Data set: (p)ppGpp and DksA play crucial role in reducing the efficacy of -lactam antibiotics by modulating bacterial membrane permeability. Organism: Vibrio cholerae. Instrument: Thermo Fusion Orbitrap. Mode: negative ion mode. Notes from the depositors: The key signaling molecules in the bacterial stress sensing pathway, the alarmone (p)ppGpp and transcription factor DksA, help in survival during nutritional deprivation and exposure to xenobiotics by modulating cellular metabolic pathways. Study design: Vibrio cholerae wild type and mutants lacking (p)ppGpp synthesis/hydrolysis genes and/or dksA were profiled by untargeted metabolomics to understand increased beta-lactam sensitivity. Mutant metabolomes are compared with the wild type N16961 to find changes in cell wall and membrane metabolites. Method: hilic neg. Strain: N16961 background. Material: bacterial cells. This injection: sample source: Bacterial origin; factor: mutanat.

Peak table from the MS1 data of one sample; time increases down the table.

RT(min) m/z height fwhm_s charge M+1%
18.12 129.0555 4.1e4 9 - -
18.12 87.0086 1.8e4 511 - -
18.12 103.0035 9.1e3 119 - -
18.14 98.0246 3.7e4 19 - -
18.14 83.0249 2.9e4 30 - -
18.17 116.9723 4.9e4 25 - -
18.17 171.1026 4.2e4 44 - -
18.20 108.9018 5.7e4 93 - -
18.23 129.0192 5.9e3 92 - -
18.26 156.0665 5.4e3 113 - -
18.29 132.0301 5.9e3 202 - -
18.32 98.9667 4.5e4 9 - -
18.32 143.0210 5.8e3 83 - -
18.32 320.7468 5.1e3 37 - -
18.35 174.9924 3.9e4 577 - -
18.41 129.0555 4.4e4 14 - -
18.44 264.9610 1.6e4 290 - -
18.47 115.0399 4.6e4 23 - -
18.47 143.0712 4.1e4 25 - -
18.47 127.0011 3.6e4 48 - -
18.47 127.0399 7.5e3 158 - -
18.47 159.9922 5.1e3 150 - -
18.50 98.0246 3.9e4 27 - -
18.56 160.9113 1.8e4 536 - -
18.56 111.0086 5.6e3 214 - -
18.56 194.9058 5.0e3 131 - -
18.59 134.0471 3.4e4 27 - -
18.62 428.8569 5.1e3 84 - -
18.65 116.9723 4.9e4 23 - -
18.65 145.0869 1.3e4 435 - -
18.65 131.0348 6.2e3 86 - -
18.68 98.9667 4.7e4 35 - -
18.68 326.1109 5.1e3 137 - -
18.71 125.8998 5.4e3 14 - -
18.71 238.8011 5.1e3 63 - -
18.74 134.9435 3.8e4 9 - -
18.74 180.0877 5.1e3 189 - -
18.77 534.8482 5.2e3 62 - -
18.82 115.0399 4.8e4 14 - -
18.82 134.0470 3.5e4 11 - -
